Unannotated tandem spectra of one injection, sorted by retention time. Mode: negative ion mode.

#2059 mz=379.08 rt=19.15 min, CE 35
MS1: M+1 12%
113.016 (3), 143.010 (2), 161.042 (100), 161.908 (11), 163.016 (7), 178.918 (64), 180.051 (5), 220.911 (3), 262.726 (7), 264.905 (2), 280.990 (4), 340.884 (5)

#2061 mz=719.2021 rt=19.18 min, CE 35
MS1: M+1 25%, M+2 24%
377.049 (100), 526.470 (16), 538.642 (8), 591.140 (7), 599.228 (30), 600.385 (14), 601.184 (22), 608.887 (16), 620.661 (22), 629.316 (15), 651.192 (35), 672.827 (9), 674.161 (8), 683.340 (9), 700.658 (71), 701.323 (7)

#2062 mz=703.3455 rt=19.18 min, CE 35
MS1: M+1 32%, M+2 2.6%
384.287 (3), 469.344 (3), 503.157 (2), 508.557 (9), 551.549 (23), 552.417 (12), 564.243 (2), 581.559 (9), 625.458 (3), 639.387 (9), 669.470 (100), 673.423 (19), 685.331 (3)

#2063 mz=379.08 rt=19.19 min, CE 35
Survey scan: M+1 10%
143.049 (5), 144.026 (2), 161.017 (100), 162.046 (7), 163.085 (2), 179.004 (41), 180.915 (4), 262.820 (3), 280.986 (6), 323.084 (5), 340.964 (8)

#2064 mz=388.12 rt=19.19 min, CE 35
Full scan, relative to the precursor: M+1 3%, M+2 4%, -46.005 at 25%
145.122 (5), 153.078 (2), 160.925 (33), 161.957 (47), 179.115 (17), 179.985 (3), 258.160 (9), 259.151 (10), 264.012 (6), 281.040 (5), 281.722 (3), 299.135 (4), 314.885 (11), 324.292 (17), 328.043 (7), 341.149 (21), 341.987 (100), 343.954 (7), 345.096 (4), 352.218 (11), 369.019 (9), 370.051 (9)

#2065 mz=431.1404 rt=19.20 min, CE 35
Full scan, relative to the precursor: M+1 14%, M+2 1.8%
142.820 (2), 161.008 (100), 162.059 (31), 163.019 (16), 179.042 (27), 180.001 (5), 180.993 (14), 223.075 (4), 262.034 (5), 263.257 (4), 264.918 (9), 280.966 (7), 281.760 (2), 282.878 (6), 313.046 (4), 325.091 (3), 341.247 (14), 342.002 (20), 342.989 (28), 345.069 (7), 373.016 (24), 389.354 (5), 390.217 (2), 402.256 (5), 414.894 (6)

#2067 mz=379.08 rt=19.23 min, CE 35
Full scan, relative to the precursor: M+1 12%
112.983 (3), 142.896 (7), 161.027 (100), 161.915 (7), 178.929 (39), 180.035 (5), 280.977 (4), 290.980 (2), 341.037 (6), 342.182 (6)

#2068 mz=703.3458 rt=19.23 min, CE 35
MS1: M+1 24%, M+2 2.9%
395.325 (2), 508.330 (5), 513.430 (2), 551.419 (26), 552.365 (8), 581.331 (5), 600.462 (2), 625.372 (3), 639.373 (7), 659.452 (6), 669.394 (100), 673.431 (18), 685.349 (3)

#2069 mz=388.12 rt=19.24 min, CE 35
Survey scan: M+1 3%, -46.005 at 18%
131.994 (5), 160.984 (49), 162.060 (46), 179.224 (2), 180.112 (7), 224.207 (4), 225.955 (8), 259.250 (8), 260.005 (15), 269.986 (4), 282.015 (17), 289.722 (4), 297.914 (12), 327.203 (3), 341.170 (26), 342.023 (100), 369.025 (2), 370.335 (3)

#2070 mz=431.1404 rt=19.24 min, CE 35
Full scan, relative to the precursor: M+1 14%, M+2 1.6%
160.950 (100), 161.960 (54), 162.940 (31), 179.107 (18), 180.106 (19), 181.217 (8), 262.787 (6), 264.207 (5), 270.804 (2), 281.960 (3), 313.333 (7), 324.284 (2), 333.248 (4), 340.972 (7), 342.058 (18), 342.973 (24), 373.026 (12), 387.038 (8), 415.213 (3), 423.508 (2)

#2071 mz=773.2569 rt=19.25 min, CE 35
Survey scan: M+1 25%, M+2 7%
299.969 (7), 430.091 (7), 502.344 (7), 526.380 (12), 592.646 (3), 654.817 (19), 672.459 (6), 691.506 (13), 693.134 (3), 711.318 (7), 711.956 (4), 729.469 (100), 737.281 (3), 740.508 (18), 755.495 (10)

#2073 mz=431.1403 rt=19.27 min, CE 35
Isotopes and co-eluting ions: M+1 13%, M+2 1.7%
143.047 (4), 161.014 (100), 179.016 (29), 262.732 (6), 280.904 (3), 340.964 (33)

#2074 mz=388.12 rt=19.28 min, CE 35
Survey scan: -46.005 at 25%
134.074 (2), 160.997 (62), 161.961 (35), 179.096 (9), 179.951 (4), 260.135 (3), 282.185 (2), 342.094 (100), 367.983 (4), 369.397 (6), 370.743 (4)

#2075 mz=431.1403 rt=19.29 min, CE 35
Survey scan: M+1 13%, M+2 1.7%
143.000 (4), 161.053 (100), 162.015 (25), 162.966 (52), 179.005 (30), 180.064 (10), 181.058 (15), 263.043 (4), 263.922 (4), 264.844 (4), 280.824 (4), 281.845 (6), 282.961 (4), 313.282 (3), 341.040 (18), 341.938 (34), 342.990 (28), 348.789 (2), 373.974 (3), 387.095 (3), 415.086 (6)

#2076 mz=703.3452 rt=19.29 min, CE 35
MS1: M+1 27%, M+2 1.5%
384.246 (3), 395.465 (2), 469.360 (3), 503.359 (2), 508.289 (5), 551.384 (21), 552.518 (8), 563.383 (3), 564.270 (5), 581.348 (4), 595.669 (2), 625.474 (6), 639.443 (4), 669.400 (100), 673.469 (11)

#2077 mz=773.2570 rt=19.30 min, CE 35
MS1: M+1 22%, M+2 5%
424.248 (14), 431.170 (15), 436.227 (6), 557.338 (20), 602.101 (9), 614.477 (18), 633.471 (6), 643.375 (9), 683.296 (10), 686.269 (22), 693.067 (12), 707.925 (30), 711.492 (33), 727.683 (5), 729.461 (100), 754.583 (34), 755.452 (11)

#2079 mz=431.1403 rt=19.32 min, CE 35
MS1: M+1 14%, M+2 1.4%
142.973 (3), 160.950 (100), 179.024 (29), 262.761 (6), 280.777 (7), 323.111 (3), 340.939 (31)

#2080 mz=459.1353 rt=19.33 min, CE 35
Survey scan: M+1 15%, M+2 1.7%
160.965 (16), 280.764 (12), 310.141 (40), 337.348 (14), 365.156 (8), 375.302 (18), 376.886 (24), 395.150 (43), 411.486 (20), 413.184 (8), 419.451 (25), 425.401 (24), 429.174 (100)

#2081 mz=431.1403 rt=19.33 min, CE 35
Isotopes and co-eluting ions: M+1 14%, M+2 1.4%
143.120 (3), 160.961 (100), 162.022 (13), 179.055 (29), 180.046 (5), 262.860 (5), 281.230 (2), 340.948 (43), 342.090 (8)

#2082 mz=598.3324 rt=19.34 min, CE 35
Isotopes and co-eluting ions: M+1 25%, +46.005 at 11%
568.446 (100), 580.363 (3), 581.425 (3)

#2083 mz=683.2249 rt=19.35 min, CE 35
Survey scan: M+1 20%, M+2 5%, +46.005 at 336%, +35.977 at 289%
282.316 (7), 308.308 (29), 323.116 (10), 340.882 (100), 343.070 (9), 350.240 (10), 397.343 (10), 467.102 (34), 482.945 (10), 575.428 (15), 592.766 (84), 618.355 (8), 623.174 (55), 637.229 (57), 639.250 (18), 665.456 (9)

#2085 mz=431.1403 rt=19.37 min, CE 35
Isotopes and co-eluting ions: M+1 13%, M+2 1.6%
142.934 (4), 161.044 (100), 179.006 (27), 262.844 (5), 280.818 (5), 341.023 (33)

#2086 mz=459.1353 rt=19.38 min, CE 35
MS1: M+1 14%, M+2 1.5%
152.017 (15), 277.174 (28), 341.017 (32), 366.248 (17), 371.056 (26), 395.476 (39), 397.299 (25), 413.371 (15), 414.074 (22), 415.325 (47), 424.708 (62), 425.508 (32), 441.321 (13), 442.397 (100)

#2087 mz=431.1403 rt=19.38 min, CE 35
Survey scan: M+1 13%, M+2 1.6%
160.971 (100), 161.995 (11), 179.015 (24), 179.985 (3), 262.220 (2), 262.936 (3), 280.885 (6), 340.950 (34), 342.054 (6)

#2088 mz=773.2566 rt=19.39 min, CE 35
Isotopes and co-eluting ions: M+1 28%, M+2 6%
380.006 (12), 431.283 (16), 535.066 (9), 552.101 (13), 557.585 (5), 593.649 (5), 627.217 (9), 655.402 (21), 667.131 (19), 675.094 (18), 683.136 (5), 699.584 (10), 729.349 (100), 755.740 (8)

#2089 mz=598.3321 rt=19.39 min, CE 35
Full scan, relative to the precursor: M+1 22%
568.392 (100), 580.562 (6), 581.530 (3)

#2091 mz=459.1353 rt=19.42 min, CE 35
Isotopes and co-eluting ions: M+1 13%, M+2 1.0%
161.029 (22), 247.175 (48), 297.180 (40), 322.142 (16), 322.949 (18), 340.828 (50), 441.191 (100), 442.525 (40)

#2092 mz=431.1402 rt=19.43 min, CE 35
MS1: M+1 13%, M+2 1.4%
160.979 (100), 161.997 (13), 179.038 (23), 180.053 (4), 262.913 (7), 280.909 (5), 341.030 (38), 341.981 (7)

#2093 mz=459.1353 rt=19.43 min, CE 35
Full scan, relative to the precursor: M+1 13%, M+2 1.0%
179.167 (10), 196.903 (33), 344.060 (11), 354.372 (10), 361.239 (11), 365.073 (46), 370.309 (11), 376.154 (11), 380.064 (14), 414.073 (48), 414.797 (35), 415.465 (27), 429.413 (100), 441.043 (17), 442.312 (57), 443.314 (15)

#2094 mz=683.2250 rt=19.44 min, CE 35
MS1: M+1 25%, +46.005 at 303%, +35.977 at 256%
341.116 (100), 444.979 (61), 565.063 (29), 601.519 (37), 604.740 (16), 605.495 (12), 610.961 (50), 622.576 (18), 636.860 (29)

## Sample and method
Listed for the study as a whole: food metagenome, blank sample
Instrument: LTQ-FT (Thermo Fisher Scientific)
Sample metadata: organism: food metagenome; food: Yogurt
Project: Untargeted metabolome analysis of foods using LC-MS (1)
